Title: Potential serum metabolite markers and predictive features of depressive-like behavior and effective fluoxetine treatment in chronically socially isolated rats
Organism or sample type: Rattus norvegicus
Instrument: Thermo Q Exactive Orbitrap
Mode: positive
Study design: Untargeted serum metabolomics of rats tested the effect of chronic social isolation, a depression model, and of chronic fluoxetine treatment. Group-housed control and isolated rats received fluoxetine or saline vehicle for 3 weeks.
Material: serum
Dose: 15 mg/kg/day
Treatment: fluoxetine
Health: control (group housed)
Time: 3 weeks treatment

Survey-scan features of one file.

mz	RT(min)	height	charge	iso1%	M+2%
100.0720	7.67	4.5e4	-	-	-
169.0967	7.67	4.0e4	-	-	-
196.1329	7.67	3.9e4	-	-	-
261.9296	7.67	2.9e4	-	-	-
176.0736	7.73	3.4e5	-	-	-
158.1172	7.73	2.6e5	-	-	-
188.1276	7.73	2.2e5	-	-	-
393.2385	7.73	9.4e4	-	-	-
274.1640	7.73	5.2e4	-	-	-
181.1080	7.78	1.5e6	-	-	-
231.1697	7.78	9.2e5	-	-	-
130.0860	7.78	5.1e5	-	-	-
399.3566	7.78	2.2e5	-	-	-
83.0515	7.78	2.0e5	-	-	-
141.1131	7.78	1.9e5	-	-	-
60.0557	7.78	6.5e4	-	-	-
134.0709	7.78	5.7e4	-	-	-
230.1379	7.78	5.2e4	-	-	-
110.0198	7.84	1.4e6	-	-	-
144.9818	7.84	1.3e6	-	-	-
494.3590	7.84	1.0e6	-	-	-
146.9799	7.84	5.7e5	-	-	-
263.0950	7.84	5.0e5	-	-	-
304.2106	7.84	4.4e5	-	-	-
102.1275	7.84	3.7e5	-	-	-
143.1175	7.84	2.1e5	-	-	-
492.3432	7.84	1.9e5	-	-	-
129.1383	7.84	8.8e4	-	-	-
436.0352	7.84	6.3e4	-	-	-
219.1356	7.89	1.5e6	-	-	-
159.0647	7.89	9.0e5	-	-	-
462.2963	7.89	7.1e5	-	-	-
138.9949	7.89	6.4e5	-	-	-
154.9898	7.89	5.2e5	-	-	-
361.2722	7.89	4.3e5	-	-	-
79.0289	7.89	3.5e5	-	-	-
126.0546	7.89	3.0e5	-	-	-
180.0214	7.89	2.9e5	-	-	-
100.1115	7.89	2.6e5	-	-	-
566.4348	7.89	2.0e5	-	-	-
159.1123	7.89	1.9e5	-	-	-
371.3249	7.89	1.8e5	-	-	-
181.9878	7.89	1.3e5	-	-	-
61.0285	7.89	1.1e5	-	-	-
566.4594	7.89	1.0e5	-	-	-
256.2990	7.89	9.3e4	-	-	-
80.0494	7.89	8.5e4	-	-	-
157.1332	7.89	7.8e4	-	-	-
156.0418	7.89	4.8e4	-	-	-
128.9504	7.89	4.4e4	-	-	-
111.0914	7.89	4.2e4	-	-	-
84.0572	7.95	1.5e6	-	-	-
102.0659	7.95	1.4e6	-	-	-
341.3037	7.95	1.4e6	1	19	-
186.0578	7.95	1.2e6	1	9	-
337.2723	7.95	4.0e5	-	-	-
101.0707	7.95	3.1e5	-	-	-
211.1438	7.95	2.9e5	-	-	-
139.9875	7.95	2.5e5	-	-	-
197.0005	7.95	2.5e5	-	-	-
196.0964	7.95	2.4e5	-	-	-
339.2882	7.95	2.0e5	-	-	-
171.1487	7.95	1.9e5	-	-	-
181.0139	7.95	1.8e5	-	-	-
196.0161	7.95	1.8e5	-	-	-
184.9850	7.95	1.6e5	-	-	-
218.1029	7.95	1.5e5	-	-	-
288.1794	7.95	1.5e5	-	-	-
83.0403	7.95	1.3e5	-	-	-
89.5064	7.95	1.2e5	-	-	-
162.1120	7.95	1.1e5	-	-	-
201.9906	7.95	7.3e4	-	-	-
140.0525	7.95	6.7e4	-	-	-
138.0910	7.95	6.4e4	-	-	-
112.0754	7.95	5.9e4	-	-	-
172.9558	7.95	4.9e4	-	-	-
182.0089	7.95	4.4e4	-	-	-
165.1018	7.95	3.9e4	-	-	-
182.1283	7.95	3.9e4	-	-	-
229.1537	8.00	1.5e6	-	-	-
72.0806	8.00	1.3e6	-	-	-
343.2942	8.00	1.2e6	1	20	-
528.3071	8.00	1.1e6	1	29	-
313.2724	8.00	1.0e6	-	-	-
267.1693	8.00	6.8e5	-	-	-
530.3226	8.00	5.5e5	-	-	-
496.3383	8.00	3.6e5	-	-	-
171.1123	8.00	3.5e5	-	-	-
508.3383	8.00	3.2e5	-	-	-
162.0545	8.00	3.1e5	-	-	-
138.0546	8.00	2.9e5	-	-	-
240.2311	8.00	2.8e5	-	-	-
510.3538	8.00	2.8e5	-	-	-
110.0598	8.00	1.9e5	-	-	-
130.5330	8.00	1.5e5	-	-	-
141.1019	8.00	1.2e5	-	-	-
145.0491	8.00	1.1e5	-	-	-
204.1229	8.00	9.5e4	-	-	-
384.3458	8.00	7.3e4	-	-	-
174.1484	8.00	6.9e4	-	-	-
